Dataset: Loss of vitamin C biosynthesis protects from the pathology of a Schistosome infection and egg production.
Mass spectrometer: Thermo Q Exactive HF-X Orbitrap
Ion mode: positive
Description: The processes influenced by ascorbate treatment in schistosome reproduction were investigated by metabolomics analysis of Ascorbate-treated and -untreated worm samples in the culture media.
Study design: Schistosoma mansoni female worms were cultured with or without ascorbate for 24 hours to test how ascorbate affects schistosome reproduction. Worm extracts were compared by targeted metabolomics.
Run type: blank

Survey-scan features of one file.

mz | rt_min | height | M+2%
191.040 | 7.67 | 1.7e6 | -
130.050 | 7.71 | 8.2e7 | -
84.044 | 7.71 | 2.7e7 | -
88.076 | 7.71 | 3.6e6 | -
84.044 | 7.73 | 2.0e7 | -
95.060 | 7.73 | 5.6e6 | -
90.055 | 7.75 | 1.4e7 | -
171.149 | 7.83 | 1.7e6 | -
83.060 | 7.85 | 4.5e6 | -
133.060 | 7.85 | 2.3e6 | -
122.081 | 7.87 | 1.5e7 | -
88.076 | 7.88 | 4.5e6 | -
112.087 | 7.88 | 3.3e6 | -
245.113 | 7.88 | 1.9e6 | -
148.060 | 7.90 | 1.6e7 | -
122.081 | 7.90 | 1.5e7 | -
74.096 | 7.90 | 3.8e6 | -
122.081 | 7.94 | 1.7e7 | -
118.086 | 7.94 | 1.7e7 | -
194.102 | 7.94 | 2.1e6 | -
176.091 | 7.94 | 1.5e6 | -
76.039 | 7.94 | 1.5e6 | -
106.050 | 7.98 | 4.0e6 | -
144.982 | 8.06 | 1.6e6 | -
212.095 | 8.08 | 2.0e7 | -
122.081 | 8.08 | 2.0e7 | 3
95.060 | 8.08 | 7.7e6 | -
104.070 | 8.08 | 2.8e6 | -
171.112 | 8.08 | 2.6e6 | -
74.096 | 8.10 | 3.8e6 | -
118.086 | 8.12 | 1.5e7 | -
83.060 | 8.15 | 4.2e6 | -
245.113 | 8.15 | 3.1e6 | -
148.060 | 8.17 | 1.8e7 | -
148.060 | 8.23 | 2.5e7 | -
122.081 | 8.23 | 1.4e7 | -
84.044 | 8.23 | 4.8e6 | -
130.050 | 8.23 | 4.7e6 | -
90.091 | 8.23 | 3.6e6 | -
95.060 | 8.33 | 7.0e6 | -
90.091 | 8.39 | 8.2e6 | -
95.060 | 8.39 | 6.2e6 | -
88.076 | 8.41 | 4.3e6 | -
74.096 | 8.41 | 3.9e6 | -
118.086 | 8.42 | 1.6e7 | -
122.081 | 8.42 | 1.4e7 | -
90.091 | 8.42 | 9.3e6 | -
90.091 | 8.46 | 7.9e6 | -
74.096 | 8.46 | 3.5e6 | -
118.086 | 8.48 | 1.5e7 | -
83.060 | 8.48 | 4.7e6 | -
90.091 | 8.50 | 8.6e6 | -
95.060 | 8.50 | 7.0e6 | -
88.076 | 8.50 | 4.5e6 | -
171.112 | 8.50 | 2.1e6 | -
88.076 | 8.68 | 4.3e6 | -
74.096 | 8.68 | 4.0e6 | -
104.070 | 8.68 | 2.1e6 | -
90.091 | 8.69 | 4.6e6 | -
212.095 | 8.73 | 1.7e7 | -
118.086 | 8.73 | 1.7e7 | -
122.081 | 8.73 | 1.4e7 | -
122.081 | 8.89 | 1.2e7 | -
74.096 | 8.89 | 3.4e6 | -
88.076 | 8.94 | 4.3e6 | -
118.086 | 9.02 | 1.5e7 | -
95.060 | 9.02 | 7.1e6 | -
95.060 | 9.12 | 6.0e6 | -
122.081 | 9.14 | 8.7e6 | -
74.096 | 9.16 | 3.5e6 | -
122.081 | 9.23 | 1.2e7 | -
88.076 | 9.23 | 4.3e6 | -
74.096 | 9.23 | 3.6e6 | -
118.086 | 9.35 | 1.2e7 | -
83.060 | 9.37 | 3.5e6 | -
88.076 | 9.41 | 4.3e6 | -
83.060 | 9.41 | 4.0e6 | -
74.096 | 9.41 | 3.8e6 | -
156.077 | 9.48 | 5.9e6 | -
118.086 | 9.50 | 1.5e7 | -
95.060 | 9.50 | 7.5e6 | -
122.081 | 9.52 | 1.1e7 | -
74.096 | 9.52 | 4.0e6 | -
118.086 | 9.62 | 1.6e7 | -
156.077 | 9.64 | 7.6e6 | -
74.096 | 9.64 | 4.3e6 | -
112.087 | 9.64 | 4.1e6 | -
88.076 | 9.66 | 4.5e6 | -
83.060 | 9.66 | 4.2e6 | -
122.081 | 9.68 | 1.1e7 | -
118.086 | 9.79 | 1.4e7 | -
74.096 | 9.79 | 4.1e6 | -
112.087 | 9.79 | 3.7e6 | -
122.081 | 9.81 | 1.2e7 | -
171.112 | 9.85 | 1.5e6 | -
95.060 | 9.87 | 7.3e6 | -
171.149 | 9.95 | 2.2e6 | -
122.081 | 10.04 | 9.5e6 | -
88.076 | 10.04 | 4.4e6 | -
74.096 | 10.04 | 4.1e6 | -
156.077 | 10.06 | 9.1e6 | -
83.060 | 10.06 | 4.1e6 | -
122.081 | 10.14 | 1.1e7 | -
76.076 | 10.14 | 2.7e6 | -
118.086 | 10.20 | 1.6e7 | -
156.077 | 10.20 | 9.0e6 | -
95.060 | 10.20 | 7.7e6 | -
88.076 | 10.20 | 4.9e6 | -
83.060 | 10.20 | 4.5e6 | -
104.070 | 10.20 | 1.6e6 | -
118.086 | 10.32 | 1.5e7 | -
156.077 | 10.32 | 1.0e7 | -
83.060 | 10.32 | 3.8e6 | -
110.071 | 10.32 | 2.3e6 | -
112.087 | 10.43 | 4.2e6 | -
104.070 | 10.43 | 2.0e6 | -
118.086 | 10.45 | 1.6e7 | -
95.060 | 10.45 | 7.9e6 | -
88.076 | 10.45 | 4.7e6 | -
171.112 | 10.45 | 1.9e6 | -
293.097 | 10.49 | 6.1e6 | -
83.060 | 10.55 | 3.5e6 | -
122.081 | 10.60 | 1.0e7 | -
156.077 | 10.60 | 9.1e6 | -
95.060 | 10.60 | 7.8e6 | -
88.076 | 10.60 | 4.6e6 | -
83.060 | 10.62 | 3.6e6 | -
112.087 | 10.64 | 4.2e6 | -
118.086 | 10.72 | 1.6e7 | -
122.081 | 10.72 | 9.6e6 | -
88.076 | 10.72 | 4.7e6 | -
74.096 | 10.76 | 4.2e6 | -
118.086 | 10.78 | 1.5e7 | -
83.060 | 10.78 | 3.7e6 | -
254.161 | 10.78 | 3.2e6 | -
122.081 | 10.93 | 1.0e7 | -
95.060 | 10.93 | 7.7e6 | -
112.087 | 10.93 | 4.5e6 | -
118.086 | 10.97 | 1.6e7 | -
122.081 | 10.97 | 1.2e7 | -
156.077 | 10.97 | 9.7e6 | -
95.060 | 10.97 | 7.6e6 | -
88.076 | 10.97 | 4.7e6 | -
74.096 | 10.97 | 4.5e6 | -
83.060 | 10.97 | 4.0e6 | -
118.086 | 11.05 | 1.3e7 | -
122.081 | 11.05 | 8.8e6 | -
74.096 | 11.05 | 4.1e6 | -
95.060 | 11.11 | 5.7e6 | -
88.076 | 11.11 | 4.1e6 | -
83.060 | 11.11 | 3.6e6 | -
88.076 | 11.20 | 4.0e6 | -
88.076 | 11.22 | 4.9e6 | -
112.087 | 11.26 | 5.0e6 | -
74.096 | 11.26 | 4.6e6 | -
83.060 | 11.26 | 4.0e6 | -
118.086 | 11.28 | 1.8e7 | -
122.081 | 11.28 | 1.2e7 | -
95.060 | 11.32 | 8.8e6 | -
156.077 | 11.34 | 6.4e6 | -
83.060 | 11.38 | 3.4e6 | -
95.060 | 11.40 | 6.3e6 | -
88.076 | 11.40 | 4.4e6 | -
122.081 | 11.41 | 8.7e6 | -
88.076 | 11.53 | 4.5e6 | -
118.086 | 11.55 | 1.4e7 | -
95.060 | 11.55 | 7.7e6 | -
74.096 | 11.57 | 4.5e6 | -
95.060 | 11.63 | 6.0e6 | -
95.060 | 11.65 | 7.3e6 | -
74.096 | 11.65 | 4.2e6 | -
83.060 | 11.65 | 3.4e6 | -
95.060 | 11.72 | 7.6e6 | -
88.076 | 11.72 | 4.6e6 | -
74.096 | 11.74 | 4.1e6 | -
112.087 | 11.76 | 4.4e6 | -
122.081 | 11.78 | 1.1e7 | -
83.060 | 11.78 | 3.2e6 | -
122.081 | 11.82 | 8.8e6 | -
156.077 | 11.97 | 8.7e6 | -
110.071 | 11.97 | 1.6e6 | -
118.086 | 11.99 | 1.6e7 | -
122.081 | 11.99 | 1.3e7 | -
95.060 | 11.99 | 9.0e6 | -
88.076 | 11.99 | 4.7e6 | -
112.087 | 11.99 | 4.6e6 | -
186.034 | 11.99 | 2.5e6 | -
104.070 | 11.99 | 1.5e6 | -
156.077 | 12.05 | 7.3e6 | -
74.096 | 12.05 | 4.6e6 | -
122.081 | 12.07 | 1.1e7 | -
84.081 | 12.09 | 2.6e6 | -
212.095 | 12.17 | 2.5e7 | 2
122.081 | 12.17 | 1.3e7 | -
88.076 | 12.17 | 4.6e6 | -
130.086 | 12.19 | 5.6e6 | -
147.113 | 12.20 | 1.4e7 | -
84.081 | 12.24 | 4.0e6 | -
122.081 | 12.32 | 1.2e7 | -
74.096 | 12.32 | 4.4e6 | -
112.087 | 12.42 | 4.7e6 | -
175.119 | 12.44 | 4.2e7 | -
118.086 | 12.44 | 1.6e7 | -
88.076 | 12.44 | 5.0e6 | -
74.096 | 12.44 | 4.6e6 | -
118.086 | 12.47 | 1.2e7 | -
175.119 | 12.61 | 1.0e8 | -
122.081 | 12.61 | 9.8e6 | -
171.112 | 12.61 | 1.6e6 | -
74.096 | 12.63 | 4.1e6 | -
83.060 | 12.63 | 2.7e6 | -
175.119 | 12.74 | 7.6e7 | -
122.081 | 12.74 | 1.1e7 | -
95.060 | 12.76 | 9.1e6 | -
74.096 | 12.76 | 4.7e6 | -
156.076 | 12.76 | 4.1e6 | -
118.086 | 12.82 | 1.7e7 | -
95.060 | 12.86 | 8.5e6 | -
118.086 | 12.90 | 1.6e7 | -
122.081 | 12.90 | 1.1e7 | -
122.081 | 12.97 | 1.2e7 | -
74.096 | 12.97 | 4.7e6 | -
118.086 | 12.99 | 1.3e7 | -
88.076 | 12.99 | 4.6e6 | -
156.077 | 12.99 | 4.3e6 | -
175.119 | 13.01 | 2.7e7 | -
74.096 | 13.07 | 4.1e6 | -
118.086 | 13.09 | 1.6e7 | -
95.060 | 13.09 | 7.5e6 | -
88.076 | 13.09 | 4.2e6 | -
122.081 | 13.13 | 1.4e7 | -
156.077 | 13.13 | 5.2e6 | -
112.087 | 13.13 | 5.1e6 | -
83.060 | 13.15 | 2.6e6 | -
118.086 | 13.17 | 1.7e7 | -
171.112 | 13.19 | 1.8e6 | -
95.060 | 13.20 | 9.1e6 | -
88.076 | 13.20 | 4.6e6 | -
74.096 | 13.22 | 4.6e6 | -
118.086 | 13.24 | 1.5e7 | -
122.081 | 13.24 | 1.3e7 | -
118.086 | 13.32 | 1.4e7 | -
88.076 | 13.32 | 4.6e6 | -
156.077 | 13.32 | 3.9e6 | -
74.096 | 13.38 | 4.2e6 | -
171.112 | 13.38 | 1.6e6 | -
118.086 | 13.46 | 1.4e7 | -
122.081 | 13.46 | 1.1e7 | -
74.096 | 13.49 | 4.3e6 | -
122.081 | 13.55 | 1.1e7 | -
95.060 | 13.55 | 7.0e6 | -
171.149 | 13.57 | 1.9e6 | -
186.034 | 13.59 | 5.4e6 | -
118.086 | 13.61 | 1.3e7 | -
88.076 | 13.61 | 4.4e6 | -
112.087 | 13.61 | 4.2e6 | -
122.081 | 13.63 | 1.0e7 | -
118.086 | 13.65 | 1.1e7 | -
74.096 | 13.65 | 3.9e6 | -
118.086 | 13.73 | 1.7e7 | -
112.087 | 13.73 | 5.4e6 | -
88.076 | 13.74 | 4.8e6 | -
83.060 | 13.74 | 2.7e6 | -
171.112 | 13.74 | 1.6e6 | -
122.081 | 13.80 | 9.6e6 | -
74.096 | 13.80 | 4.1e6 | -
112.087 | 13.80 | 3.5e6 | -
95.060 | 13.86 | 6.3e6 | -
88.076 | 13.88 | 4.2e6 | -
156.077 | 13.90 | 3.6e6 | -
118.086 | 13.92 | 1.4e7 | -
122.081 | 13.92 | 1.2e7 | -
95.060 | 13.92 | 8.6e6 | -
83.060 | 13.92 | 2.4e6 | -
118.086 | 13.96 | 1.5e7 | -
95.060 | 13.96 | 7.1e6 | -
74.096 | 13.96 | 4.5e6 | -
118.086 | 14.01 | 1.2e7 | -
88.076 | 14.03 | 4.2e6 | -
118.086 | 14.09 | 1.2e7 | -
88.076 | 14.19 | 4.3e6 | -
122.081 | 14.21 | 9.2e6 | -
74.096 | 14.27 | 3.9e6 | -
118.086 | 14.32 | 1.3e7 | -
95.060 | 14.32 | 7.6e6 | -
186.034 | 14.32 | 6.7e6 | -
112.087 | 14.32 | 4.5e6 | -
88.076 | 14.32 | 4.4e6 | -
122.081 | 14.34 | 1.2e7 | 1
74.096 | 14.34 | 4.3e6 | -
118.086 | 14.38 | 1.3e7 | -
